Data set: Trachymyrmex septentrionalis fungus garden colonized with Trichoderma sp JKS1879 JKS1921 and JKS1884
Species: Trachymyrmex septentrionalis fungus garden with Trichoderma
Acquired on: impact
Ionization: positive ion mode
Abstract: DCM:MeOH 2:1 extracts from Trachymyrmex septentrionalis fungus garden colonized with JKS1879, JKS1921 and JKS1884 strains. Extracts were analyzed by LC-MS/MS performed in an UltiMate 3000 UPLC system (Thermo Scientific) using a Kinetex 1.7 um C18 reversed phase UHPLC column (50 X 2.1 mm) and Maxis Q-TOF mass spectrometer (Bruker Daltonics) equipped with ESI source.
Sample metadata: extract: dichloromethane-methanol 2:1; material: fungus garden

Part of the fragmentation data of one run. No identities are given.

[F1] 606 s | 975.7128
|ProductMz|RelativeIntensity|
|:-:|:-:|
|207.0972|18|
|337.1694|13|
|517.3428|13|
|573.3722|17|
|661.4724|27|
|673.4580|13|
|675.4832|12|
|683.4863|17|
|685.4713|43|
|686.4698|12|
|700.4926|18|
|741.5017|13|
|797.5895|15|
|811.5724|12|
|813.5752|20|
|814.6161|18|
|815.6087|45|
|816.6026|23|
|829.6204|15|
|845.5781|28|
|846.5841|20|
|975.7193|100|

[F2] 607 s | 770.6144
|ProductMz|RelativeIntensity|
|:-:|:-:|
|162.1154|9|
|236.1499|56|
|260.1486|17|
|332.1712|9|
|344.2425|10|
|456.3671|28|
|474.3763|100|
|475.3794|33|
|498.3772|10|
|514.3687|25|
|515.3787|9|
|528.3884|16|
|640.4811|32|
|641.4762|11|
|736.6075|65|
|737.6115|29|
|738.6105|11|
|750.5846|9|
|752.6025|69|
|753.6041|32|
|754.6035|10|
|770.6124|18|

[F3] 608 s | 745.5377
|ProductMz|RelativeIntensity|
|:-:|:-:|
|184.0725|3|
|229.1198|3|
|247.1297|11|
|317.2018|6|
|335.2166|11|
|367.2032|2|
|433.3053|100|
|434.3108|39|
|435.3161|5|
|451.3143|3|
|492.3166|8|
|493.3223|2|
|505.3214|4|
|506.3474|2|
|627.4267|2|
|629.4528|4|
|657.4512|47|
|658.4523|26|
|659.4473|7|
|727.5300|4|
|728.5224|6|
|745.5338|10|

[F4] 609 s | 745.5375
|ProductMz|RelativeIntensity|
|:-:|:-:|
|247.1313|7|
|317.2061|2|
|335.2173|14|
|336.2213|2|
|377.3228|2|
|433.3061|100|
|434.3094|27|
|435.3146|4|
|451.3147|3|
|492.3203|7|
|493.3250|2|
|505.3257|4|
|629.4586|2|
|657.4484|41|
|658.4503|21|
|659.4560|6|
|727.5277|6|
|728.5272|3|
|745.5364|8|

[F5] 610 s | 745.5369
|ProductMz|RelativeIntensity|
|:-:|:-:|
|247.1311|4|
|317.2075|2|
|335.2183|11|
|433.3066|100|
|434.3104|29|
|435.3140|5|
|492.3191|13|
|493.3217|4|
|505.3279|8|
|506.3316|3|
|616.4466|3|
|657.4495|30|
|658.4529|12|
|659.4549|3|
|727.5261|5|
|728.5320|4|
|745.5374|9|

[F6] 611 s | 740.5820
|ProductMz|RelativeIntensity|
|:-:|:-:|
|95.0930|6|
|107.0906|11|
|145.1105|6|
|157.1059|16|
|158.1062|7|
|159.1206|21|
|173.0978|18|
|175.1110|8|
|187.1471|6|
|236.1512|7|
|251.1789|19|
|269.1864|7|
|377.3192|80|
|378.3265|30|
|379.3201|14|
|393.3123|9|
|433.3056|100|
|492.3240|14|
|505.3332|12|
|599.5023|15|
|616.4395|15|
|657.4495|14|

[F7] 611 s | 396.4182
|ProductMz|RelativeIntensity|
|:-:|:-:|
|123.1093|5|
|138.1342|5|
|144.1361|5|
|149.1321|5|
|158.1544|6|
|173.0993|4|
|255.1575|4|
|256.0667|4|
|284.2956|15|
|285.2913|6|
|312.3278|6|
|323.1509|4|
|326.3442|4|
|328.3557|6|
|394.2970|4|
|394.4067|7|
|396.4178|100|

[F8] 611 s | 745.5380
|ProductMz|RelativeIntensity|
|:-:|:-:|
|247.1315|3|
|317.2079|3|
|335.2197|10|
|433.3064|100|
|434.3102|32|
|435.3111|5|
|451.3151|3|
|491.3114|5|
|492.3180|23|
|493.3221|7|
|505.3269|17|
|506.3309|6|
|519.3437|4|
|561.3909|4|
|615.4352|4|
|616.4448|28|
|617.4481|14|
|657.4495|13|
|658.4505|8|
|727.5291|5|
|728.5371|3|
|745.5366|10|

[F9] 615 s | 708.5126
|ProductMz|RelativeIntensity|
|:-:|:-:|
|383.1404|3|
|439.2044|21|
|440.2085|6|
|495.2662|88|
|496.2694|34|
|497.2697|4|
|551.3281|100|
|552.3301|29|
|553.3411|6|
|607.3914|69|
|608.3954|29|
|609.4013|7|
|663.4529|34|
|664.4601|15|
|665.4603|5|

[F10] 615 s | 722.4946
|ProductMz|RelativeIntensity|
|:-:|:-:|
|383.1351|3|
|439.2036|16|
|440.2148|7|
|495.2654|83|
|496.2670|26|
|497.2678|4|
|551.3293|73|
|552.3303|23|
|553.3333|5|
|607.3928|47|
|608.3928|23|
|609.3926|7|
|663.4562|26|
|664.4634|10|
|665.4550|3|
|685.4377|100|
|686.4352|6|

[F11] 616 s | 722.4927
|ProductMz|RelativeIntensity|
|:-:|:-:|
|383.1413|2|
|439.2012|16|
|440.2021|4|
|495.2657|80|
|496.2690|25|
|497.2735|5|
|551.3300|84|
|552.3321|30|
|553.3324|5|
|607.3912|53|
|608.3958|20|
|609.3981|6|
|663.4541|25|
|664.4582|11|
|685.4374|100|
|686.4379|6|

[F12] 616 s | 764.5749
|ProductMz|RelativeIntensity|
|:-:|:-:|
|98.0666|3|
|101.0765|100|
|102.0777|5|
|102.0902|5|
|102.1337|99|
|103.0806|2|
|103.1373|7|
|159.1249|2|
|164.0104|6|
|176.1204|2|
|184.0758|26|
|474.3819|5|
|748.6229|3|
|750.5886|3|

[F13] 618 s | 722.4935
|ProductMz|RelativeIntensity|
|:-:|:-:|
|439.2034|12|
|440.2064|2|
|495.2659|53|
|496.2651|16|
|497.2749|3|
|551.3282|40|
|552.3323|13|
|553.3336|2|
|607.3894|30|
|608.3939|13|
|609.3987|4|
|663.4562|14|
|664.4612|7|
|665.4655|3|
|685.4365|100|
|686.4402|9|

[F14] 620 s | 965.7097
|ProductMz|RelativeIntensity|
|:-:|:-:|
|317.2073|18|
|525.3517|23|
|597.3699|15|
|669.4700|21|
|685.4572|37|
|686.4780|13|
|697.4670|16|
|708.4885|13|
|725.4948|46|
|726.4940|15|
|737.4882|12|
|749.4955|82|
|750.5011|44|
|751.5091|14|
|765.4944|17|
|819.5816|36|
|820.5767|29|
|837.5869|100|
|838.5889|52|
|877.6239|45|
|878.6240|35|
|965.7025|30|

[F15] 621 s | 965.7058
|ProductMz|RelativeIntensity|
|:-:|:-:|
|317.2088|18|
|335.2141|28|
|525.3536|30|
|597.3711|25|
|668.4557|18|
|669.4647|26|
|685.4657|55|
|686.4586|18|
|697.4713|20|
|707.4843|20|
|708.4935|34|
|725.4947|100|
|726.4979|32|
|749.4930|68|
|750.4927|45|
|819.5778|55|
|820.5800|22|
|837.5867|97|
|838.5914|62|
|877.6144|29|
|878.6267|22|
|965.7064|38|

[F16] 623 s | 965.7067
|ProductMz|RelativeIntensity|
|:-:|:-:|
|207.1003|16|
|355.2010|22|
|686.4692|15|
|697.4613|20|
|707.4830|35|
|708.4893|30|
|709.4927|17|
|711.4946|15|
|725.4974|100|
|726.4977|52|
|749.5096|28|
|750.4894|17|
|819.5944|15|
|820.5844|23|
|837.5848|46|
|838.5913|46|
|839.5864|16|
|879.6467|26|
|880.6348|23|
|962.5642|31|
|963.5785|32|
|965.6945|37|

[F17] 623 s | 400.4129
|ProductMz|RelativeIntensity|
|:-:|:-:|
|184.2055|3|
|198.2219|4|
|226.2369|3|
|246.2248|3|
|254.2885|2|
|282.2733|4|
|282.3138|100|
|283.3190|32|
|284.3315|6|
|285.3379|3|
|300.3188|6|
|310.3458|4|
|344.3509|26|
|344.3964|3|
|345.3568|8|
|369.4029|3|
|380.0474|3|

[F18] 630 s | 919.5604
|ProductMz|RelativeIntensity|
|:-:|:-:|
|491.2434|19|
|506.2686|28|
|507.2702|14|
|518.2301|16|
|534.2584|14|
|535.2282|20|
|535.2715|16|
|536.2387|14|
|549.2465|15|
|563.2800|21|
|578.2877|67|
|579.2939|25|
|591.2606|28|
|604.2644|23|
|609.2584|16|
|622.2809|50|
|623.2790|15|
|651.2806|18|
|864.4985|24|
|901.5493|29|
|902.5510|28|
|919.5598|100|

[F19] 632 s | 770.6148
|ProductMz|RelativeIntensity|
|:-:|:-:|
|162.1173|6|
|236.1504|55|
|260.1471|10|
|332.1667|7|
|402.2467|11|
|456.3674|23|
|474.3777|100|
|475.3826|34|
|496.3626|10|
|498.3731|11|
|514.3707|19|
|515.3771|9|
|528.3900|9|
|640.4801|53|
|641.4803|21|
|736.6085|73|
|737.6130|34|
|738.6165|11|
|752.6049|68|
|753.6076|38|
|754.6097|8|
|770.6166|22|

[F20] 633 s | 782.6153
|ProductMz|RelativeIntensity|
|:-:|:-:|
|144.1033|4|
|146.9845|4|
|184.0758|100|
|185.0796|7|
|236.1496|16|
|237.1501|3|
|470.3850|5|
|474.3759|3|
|488.3941|17|
|489.3977|10|
|494.3424|3|
|512.3524|6|
|654.5041|6|
|655.4987|6|
|694.5270|8|
|695.5308|3|
|748.6099|12|
|749.6129|11|
|750.6033|4|
|764.6020|17|
|765.6066|9|
|782.6147|4|

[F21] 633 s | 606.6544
|ProductMz|RelativeIntensity|
|:-:|:-:|
|149.1004|2|
|197.1789|2|
|267.2681|6|
|268.2718|3|
|284.2299|2|
|284.2953|3|
|286.3167|2|
|296.3294|11|
|297.3322|4|
|300.3172|4|
|323.3298|6|
|324.3326|2|
|328.3635|2|
|340.3950|4|
|352.3564|2|
|352.3904|10|
|353.3896|4|
|356.3924|2|
|590.6315|2|
|591.6450|2|
|604.6431|3|
|606.6532|100|

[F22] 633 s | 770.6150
|ProductMz|RelativeIntensity|
|:-:|:-:|
|144.1056|8|
|236.1494|46|
|260.1488|11|
|332.1712|7|
|402.2478|8|
|456.3669|18|
|474.3772|100|
|475.3813|31|
|496.3616|7|
|498.3771|8|
|514.3724|22|
|515.3765|9|
|528.3879|9|
|640.4794|43|
|641.4852|16|
|736.6076|76|
|737.6129|36|
|738.6196|8|
|752.6031|66|
|753.6057|38|
|754.6144|10|
|770.6152|18|

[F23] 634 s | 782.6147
|ProductMz|RelativeIntensity|
|:-:|:-:|
|144.1043|2|
|146.9854|3|
|184.0751|100|
|185.0748|3|
|236.1508|16|
|470.3787|3|
|488.3916|20|
|489.3940|5|
|494.3369|3|
|496.3623|2|
|512.3624|4|
|542.4031|2|
|654.4923|4|
|655.4956|2|
|694.5262|4|
|746.6019|2|
|748.6103|10|
|749.6217|4|
|764.6011|12|
|765.6107|7|
|782.6242|3|

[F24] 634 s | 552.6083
|ProductMz|RelativeIntensity|
|:-:|:-:|
|170.1922|3|
|193.0855|3|
|202.2172|2|
|267.2673|15|
|268.2683|5|
|268.3007|6|
|270.3231|4|
|272.2922|8|
|282.3232|3|
|283.3075|2|
|296.3307|52|
|297.3364|11|
|298.3082|4|
|298.3446|6|
|300.3238|19|
|338.3793|4|
|340.3987|6|
|356.3881|17|
|357.3924|6|
|534.5951|16|
|550.6246|68|
|552.6051|100|

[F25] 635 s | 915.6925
|ProductMz|RelativeIntensity|
|:-:|:-:|
|181.0523|36|
|195.0673|19|
|253.0699|31|
|310.1326|20|
|353.1521|25|
|377.2700|31|
|433.3285|23|
|449.2865|19|
|461.3589|32|
|572.3895|18|
|589.4301|18|
|629.4625|18|
|671.4683|19|
|683.4651|31|
|684.4732|19|
|701.5014|31|
|785.5436|22|
|813.5905|21|
|827.6035|100|
|828.5983|41|
|829.5991|19|
|915.6910|54|

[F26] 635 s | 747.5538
|ProductMz|RelativeIntensity|
|:-:|:-:|
|236.1488|6|
|307.1743|5|
|319.2221|6|
|367.1858|9|
|378.3297|5|
|389.2489|6|
|433.3058|100|
|434.3107|24|
|435.3128|5|
|474.3762|6|
|492.3173|39|
|493.3242|12|
|494.3336|5|
|505.3291|23|
|506.3275|11|
|510.3257|5|
|519.3451|7|
|524.3093|7|
|575.4073|5|
|576.4214|6|
|729.5367|5|
|747.5554|29|

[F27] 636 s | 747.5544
|ProductMz|RelativeIntensity|
|:-:|:-:|
|307.1635|4|
|319.2254|7|
|337.2329|4|
|367.1891|8|
|378.3266|8|
|433.3067|100|
|434.3066|34|
|449.2701|8|
|451.2835|4|
|451.3188|5|
|474.3730|5|
|492.3189|46|
|493.3244|10|
|494.3229|4|
|505.3270|27|
|506.3286|12|
|519.3435|6|
|524.3109|9|
|576.4155|7|
|617.4261|6|
|729.5385|7|
|747.5507|30|

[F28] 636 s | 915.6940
|ProductMz|RelativeIntensity|
|:-:|:-:|
|181.0517|45|
|240.0597|25|
|253.0698|30|
|335.2200|18|
|353.1584|22|
|377.2654|35|
|449.2845|23|
|461.3575|53|
|549.3828|22|
|591.2568|65|
|603.4542|20|
|617.4063|26|
|683.4877|19|
|684.4731|17|
|701.4954|28|
|702.5051|18|
|771.5785|18|
|809.5811|26|
|827.5996|100|
|828.6062|48|
|829.6062|17|
|915.6953|41|

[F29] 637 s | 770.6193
|ProductMz|RelativeIntensity|
|:-:|:-:|
|236.1493|37|
|332.1728|9|
|377.3220|15|
|402.2470|10|
|456.3670|20|
|457.3694|9|
|474.3798|100|
|475.3806|25|
|496.3669|9|
|498.3836|9|
|514.3746|20|
|515.3765|12|
|528.3935|7|
|640.4775|47|
|641.4824|20|
|736.6089|66|
|737.6133|40|
|738.6169|12|
|752.6044|60|
|753.6084|34|
|754.6202|10|
|770.6173|20|

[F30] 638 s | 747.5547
|ProductMz|RelativeIntensity|
|:-:|:-:|
|207.1017|7|
|307.1690|4|
|319.2247|3|
|337.2284|4|
|433.3049|100|
|434.3081|31|
|435.3175|5|
|449.3036|4|
|451.3168|3|
|474.3799|3|
|492.3193|20|
|493.3196|3|
|505.3296|13|
|506.3295|5|
|524.3110|3|
|547.3741|3|
|575.4084|3|
|617.4164|57|
|618.4210|23|
|619.4207|3|
|729.5387|6|
|747.5554|27|

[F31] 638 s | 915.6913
|ProductMz|RelativeIntensity|
|:-:|:-:|
|181.0466|51|
|240.0614|26|
|377.2687|45|
|391.2837|30|
|393.1942|25|
|461.3557|52|
|462.3614|26|
|531.2382|47|
|549.3723|25|
|589.4042|42|
|590.4049|24|
|591.2617|99|
|673.4671|42|
|677.2946|44|
|714.5693|30|
|725.5042|26|
|726.4959|35|
|813.5947|50|
|827.5991|100|
|828.6071|48|
|897.6964|37|
|915.6935|97|

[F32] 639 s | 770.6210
|ProductMz|RelativeIntensity|
|:-:|:-:|
|184.0746|7|
|236.1507|49|
|237.1531|10|
|332.1669|9|
|377.3183|30|
|402.2407|7|
|456.3670|20|
|474.3773|100|
|475.3833|29|
|496.3651|9|
|498.3764|10|
|514.3769|20|
|528.3903|12|
|640.4753|40|
|641.4836|22|
|736.6085|61|
|737.6169|29|
|738.6141|10|
|752.6064|68|
|753.6046|40|
|754.6093|10|
|770.6168|24|

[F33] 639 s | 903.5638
|ProductMz|RelativeIntensity|
|:-:|:-:|
|459.2167|9|
|460.2262|20|
|462.2384|8|
|492.2528|29|
|493.2564|8|
|505.2212|10|
|515.2457|8|
|519.2366|28|
|520.2455|100|
|521.2492|44|
|548.2786|19|
|549.2778|8|
|575.2639|16|
|593.2772|20|
|606.2830|90|
|607.2889|40|
|608.2952|8|
|635.2853|15|
|885.5566|12|
|886.5618|23|
|887.5615|14|
|903.5670|97|

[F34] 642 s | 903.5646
|ProductMz|RelativeIntensity|
|:-:|:-:|
|460.2245|24|
|461.2274|11|
|492.2518|24|
|493.2522|8|
|505.2217|11|
|515.2416|10|
|519.2361|33|
|520.2451|100|
|521.2484|34|
|547.2727|7|
|548.2769|21|
|549.2740|7|
|575.2643|16|
|593.2739|13|
|606.2823|84|
|607.2883|35|
|608.2888|7|
|635.2860|18|
|885.5579|10|
|886.5595|20|
|887.5638|11|
|903.5630|77|

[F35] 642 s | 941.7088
|ProductMz|RelativeIntensity|
|:-:|:-:|
|335.2168|16|
|629.4706|20|
|684.4916|14|
|685.4627|12|
|687.4766|20|
|699.4859|14|
|701.5095|13|
|702.4962|18|
|727.5005|12|
|753.5164|15|
|765.5308|35|
|766.5271|25|
|813.5724|21|
|835.5986|45|
|836.6153|41|
|837.6355|13|
|853.6179|100|
|854.6176|66|
|855.6179|22|
|923.6940|16|
|924.6917|12|
|941.6999|30|

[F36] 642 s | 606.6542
|ProductMz|RelativeIntensity|
|:-:|:-:|
|135.1223|4|
|211.0936|3|
|267.2622|12|
|268.2787|5|
|271.2643|4|
|284.2946|4|
|291.8125|3|
|296.3272|8|
|297.3315|5|
|352.3887|4|
|572.4136|3|
|590.6479|7|
|604.6769|5|
|606.6521|100|

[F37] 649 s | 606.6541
|ProductMz|RelativeIntensity|
|:-:|:-:|
|102.1351|4|
|267.2696|12|
|268.2977|4|
|284.2856|4|
|296.3326|16|
|300.3210|7|
|338.3690|4|
|352.3919|19|
|356.3930|4|
|373.0933|4|
|407.1990|3|
|473.3593|3|
|604.6368|8|
|606.6579|100|

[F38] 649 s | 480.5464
|ProductMz|RelativeIntensity|
|:-:|:-:|
|157.0950|4|
|170.1205|4|
|205.0795|5|
|228.2651|6|
|259.2040|4|
|280.3036|7|
|282.3147|11|
|286.2722|4|
|395.4635|4|
|447.3404|4|
|478.5377|5|
|480.5482|100|

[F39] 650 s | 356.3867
|ProductMz|RelativeIntensity|
|:-:|:-:|
|111.1188|3|
|272.3003|3|
|310.3463|6|
|311.3397|4|
|339.3752|8|
|354.4106|100|
|356.3858|15|

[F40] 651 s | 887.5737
|ProductMz|RelativeIntensity|
|:-:|:-:|
|173.1195|5|
|182.1306|4|
|280.2183|5|
|503.2284|5|
|534.2360|4|
|593.2808|11|
|594.2776|4|
|828.5544|4|
|855.5203|4|
|887.5649|100|

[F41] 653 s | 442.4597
|ProductMz|RelativeIntensity|
|:-:|:-:|
|128.1464|5|
|130.1485|5|
|282.3084|15|
|286.3085|5|
|300.3247|16|
|301.3184|5|
|302.3300|5|
|310.3333|4|
|328.3593|9|
|338.3780|100|
|339.3810|17|
|340.3933|82|
|341.3951|17|
|356.3877|60|
|357.2620|5|
|357.3913|25|
|358.3312|4|
|358.3966|4|
|394.4455|5|
|424.4430|11|
|425.4667|5|
|442.4620|7|

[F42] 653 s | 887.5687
|ProductMz|RelativeIntensity|
|:-:|:-:|
|266.0370|5|
|279.2398|4|
|283.0140|4|
|459.2082|4|
|473.2165|4|
|561.4108|5|
|571.0024|4|
|575.2676|6|
|594.2744|5|
|603.5352|4|
|767.6154|4|
|828.5656|6|
|855.5566|4|
|887.5702|100|

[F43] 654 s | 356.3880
|ProductMz|RelativeIntensity|
|:-:|:-:|
|118.1265|6|
|160.1701|4|
|244.2637|6|
|246.9409|3|
|254.2895|8|
|268.3043|16|
|269.2827|4|
|270.3039|5|
|283.3204|5|
|286.3101|5|
|296.3319|4|
|297.3311|6|
|300.3318|10|
|301.3316|7|
|310.3489|46|
|311.3474|9|
|339.3490|3|
|354.4097|100|

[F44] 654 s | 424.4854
|ProductMz|RelativeIntensity|
|:-:|:-:|
|141.1687|2|
|201.2399|2|
|244.1147|2|
|254.2896|4|
|256.3006|4|
|272.2904|6|
|282.3141|3|
|284.3302|4|
|285.1851|2|
|296.3320|4|
|298.3045|2|
|300.3232|13|
|301.3297|3|
|302.3266|2|
|351.3599|2|
|354.3711|2|
|379.1096|2|
|422.4357|2|
|422.4785|3|
|424.4854|100|

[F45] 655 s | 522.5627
|ProductMz|RelativeIntensity|
|:-:|:-:|
|95.0932|5|
|109.1037|4|
|165.1726|4|
|223.1691|3|
|233.2248|3|
|240.2611|4|
|268.3040|12|
|270.3238|8|
|282.3204|6|
|284.3341|4|
|296.2947|4|
|296.3337|21|
|297.3315|9|
|310.3407|4|
|324.3416|4|
|328.3498|4|
|352.3874|4|
|354.3722|5|
|370.3780|4|
|520.3959|4|
|520.5852|11|
|522.5622|100|

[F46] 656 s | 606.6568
|ProductMz|RelativeIntensity|
|:-:|:-:|
|127.1480|4|
|185.1262|2|
|251.1052|2|
|260.1396|3|
|267.2715|10|
|268.2690|5|
|282.3264|2|
|284.3321|4|
|293.1392|2|
|296.3300|8|
|300.3282|2|
|323.3294|4|
|324.3389|2|
|336.3774|2|
|352.3559|8|
|352.3985|12|
|353.3909|3|
|389.2195|2|
|590.6364|4|
|590.6702|3|
|604.6631|9|
|606.6567|100|

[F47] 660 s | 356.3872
|ProductMz|RelativeIntensity|
|:-:|:-:|
|282.3148|11|
|283.3166|2|
|300.3248|100|
|301.3289|19|
|310.3449|3|
|354.4078|8|

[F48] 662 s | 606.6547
|ProductMz|RelativeIntensity|
|:-:|:-:|
|196.1363|2|
|267.2692|8|
|268.2634|4|
|282.3208|3|
|284.3285|2|
|295.2932|2|
|296.3264|15|
|297.3297|4|
|298.3548|3|
|300.3319|2|
|323.3287|15|
|324.3373|4|
|326.3789|3|
|328.3618|2|
|338.3670|2|
|340.3892|6|
|352.3913|9|
|353.3948|3|
|590.6576|3|
|604.6798|8|
|604.7282|2|
|606.6547|100|

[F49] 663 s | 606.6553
|ProductMz|RelativeIntensity|
|:-:|:-:|
|267.2713|10|
|268.2712|2|
|269.2796|2|
|282.3272|3|
|284.3300|2|
|296.3283|12|
|297.3305|3|
|300.3218|3|
|323.3247|8|
|324.3410|3|
|324.3764|2|
|326.3798|4|
|338.3734|4|
|340.3962|3|
|352.3919|11|
|354.3708|2|
|356.3785|2|
|590.6566|6|
|591.6573|4|
|604.6325|5|
|604.6718|6|
|606.6526|100|

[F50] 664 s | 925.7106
|ProductMz|RelativeIntensity|
|:-:|:-:|
|335.2219|19|
|461.3624|16|
|629.4786|15|
|630.4653|17|
|669.4717|31|
|672.4949|24|
|673.4998|13|
|756.5912|13|
|785.5849|14|
|796.6066|18|
|801.5780|14|
|809.6205|21|
|835.6009|21|
|836.6046|15|
|837.6237|100|
|838.6251|60|
|839.6218|27|
|864.5002|19|
|865.4940|16|
|907.7068|46|
|908.7069|47|
|925.7051|68|

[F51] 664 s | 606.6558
|ProductMz|RelativeIntensity|
|:-:|:-:|
|112.1297|2|
|225.2256|2|
|267.2667|11|
|268.2702|4|
|282.3174|3|
|284.3413|4|
|296.3316|8|
|298.3048|2|
|300.3278|2|
|323.3245|4|
|323.3430|4|
|338.3869|4|
|352.3424|4|
|352.3942|9|
|354.3908|3|
|356.3933|5|
|370.3693|6|
|534.5974|3|
|590.6561|3|
|592.6418|2|
|604.6557|5|
|606.6541|100|

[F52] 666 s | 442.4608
|ProductMz|RelativeIntensity|
|:-:|:-:|
|142.1319|6|
|163.0242|6|
|227.0883|7|
|250.1484|5|
|282.3109|12|
|328.3649|6|
|336.3595|6|
|338.3736|90|
|339.3820|26|
|340.3654|26|
|340.3929|100|
|341.3896|20|
|341.4090|19|
|348.1592|7|
|352.3949|17|
|356.3884|68|
|357.3995|14|
|380.4190|7|
|423.4818|7|
|424.4540|30|
|425.4554|10|
|442.4631|18|

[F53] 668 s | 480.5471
|ProductMz|RelativeIntensity|
|:-:|:-:|
|175.1531|2|
|228.2568|2|
|229.2873|3|
|256.2977|4|
|282.3214|3|
|287.0688|2|
|296.2939|3|
|300.2986|2|
|300.3355|3|
|326.3786|2|
|352.3593|11|
|354.3689|4|
|355.3706|2|
|356.3881|9|
|371.3192|2|
|426.3788|2|
|478.5410|5|
|480.5473|100|

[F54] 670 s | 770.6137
|ProductMz|RelativeIntensity|
|:-:|:-:|
|184.0742|8|
|200.1321|11|
|236.1515|66|
|384.2431|9|
|402.2492|16|
|456.3672|18|
|474.3780|100|
|475.3754|22|
|498.3805|10|
|514.3694|28|
|515.3814|11|
|528.3950|15|
|640.4760|59|
|641.4807|32|
|736.6095|80|
|737.6155|37|
|738.6221|9|
|750.5884|10|
|752.6025|66|
|753.6058|37|
|754.6088|11|
|770.6221|20|

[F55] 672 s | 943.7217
|ProductMz|RelativeIntensity|
|:-:|:-:|
|181.0456|13|
|240.0626|18|
|253.0701|14|
|317.2062|13|
|377.2670|14|
|404.1730|15|
|449.2925|17|
|461.3607|20|
|462.3603|16|
|519.3641|12|
|600.3862|27|
|671.4909|17|
|683.4875|23|
|684.4854|23|
|687.4911|14|
|701.5005|22|
|813.5862|24|
|837.6189|13|
|838.6217|16|
|855.6354|100|
|856.6364|35|
|943.7272|50|

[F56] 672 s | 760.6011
|ProductMz|RelativeIntensity|
|:-:|:-:|
|101.0739|6|
|109.1062|6|
|125.0988|5|
|149.1431|5|
|163.1145|5|
|173.1177|8|
|179.1382|8|
|184.0742|100|
|195.0672|6|
|236.1445|10|
|277.2211|5|
|314.2202|7|
|443.2616|5|
|467.3804|15|
|480.3639|6|
|482.3665|9|
|498.3718|41|
|499.3709|8|
|589.5058|6|
|591.4824|5|
|758.5845|7|
|760.6116|35|

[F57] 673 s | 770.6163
|ProductMz|RelativeIntensity|
|:-:|:-:|
|144.1043|17|
|162.1075|11|
|236.1478|74|
|237.1554|8|
|402.2433|18|
|456.3653|21|
|457.3770|13|
|474.3766|100|
|475.3792|33|
|499.3784|20|
|512.3566|9|
|514.3752|12|
|515.3749|9|
|640.4819|72|
|641.4857|38|
|736.6041|61|
|737.6168|20|
|750.5893|9|
|752.6110|58|
|753.6110|25|
|754.6021|12|
|770.6262|14|

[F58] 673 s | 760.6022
|ProductMz|RelativeIntensity|
|:-:|:-:|
|141.1399|7|
|144.0990|6|
|147.0838|8|
|151.1186|9|
|155.1026|6|
|179.1441|7|
|184.0775|100|
|205.1026|6|
|236.1250|6|
|236.1498|7|
|277.2507|6|
|278.2152|5|
|289.2145|6|
|303.2346|7|
|314.2741|5|
|443.3206|6|
|467.3394|6|
|498.3266|6|
|498.3752|22|
|505.3582|8|
|757.6271|5|

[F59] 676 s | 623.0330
|ProductMz|RelativeIntensity|
|:-:|:-:|
|203.9915|16|
|204.9722|15|
|232.9196|18|
|268.9943|16|
|269.9374|16|
|300.3167|19|
|331.9526|24|
|365.2037|16|
|373.9699|23|
|393.9756|35|
|413.9733|31|
|415.9650|16|
|455.9852|26|
|475.9871|18|
|477.0134|16|
|477.9880|82|
|495.9969|17|
|538.0145|18|
|539.9988|100|
|558.0128|33|
|620.7035|63|
|623.0307|98|

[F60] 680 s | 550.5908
|ProductMz|RelativeIntensity|
|:-:|:-:|
|245.1494|7|
|295.1893|5|
|296.3282|13|
|297.3425|8|
|326.3773|7|
|356.3900|11|
|548.6055|8|
|550.5885|100|

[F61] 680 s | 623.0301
|ProductMz|RelativeIntensity|
|:-:|:-:|
|183.9544|18|
|232.9214|20|
|245.9319|19|
|269.9378|27|
|300.3298|35|
|331.9512|23|
|333.9684|18|
|353.9548|18|
|365.2362|42|
|393.9653|24|
|415.9685|28|
|455.9899|40|
|457.9753|35|
|459.0029|19|
|475.9869|29|
|476.9784|20|
|477.9831|26|
|540.0065|74|
|558.0316|20|
|559.0023|27|
|620.7053|100|
|623.0269|59|

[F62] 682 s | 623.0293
|ProductMz|RelativeIntensity|
|:-:|:-:|
|284.3306|12|
|300.3223|66|
|311.9468|14|
|312.3651|13|
|329.9719|15|
|331.8937|14|
|331.9519|18|
|352.9549|13|
|393.9427|15|
|411.9888|17|
|415.9816|16|
|434.9593|14|
|455.9690|21|
|475.9774|13|
|477.2503|13|
|477.9849|27|
|478.9987|14|
|540.0045|73|
|619.6925|24|
|620.7026|100|
|621.4204|18|
|623.0240|72|

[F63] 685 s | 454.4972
|ProductMz|RelativeIntensity|
|:-:|:-:|
|184.2076|5|
|198.2218|4|
|216.2328|5|
|255.2803|4|
|282.3130|8|
|284.3260|11|
|285.3353|10|
|286.3344|5|
|296.3341|6|
|300.2959|5|
|300.3220|13|
|301.3077|5|
|338.3742|7|
|383.4047|4|
|396.4052|5|
|452.5167|100|
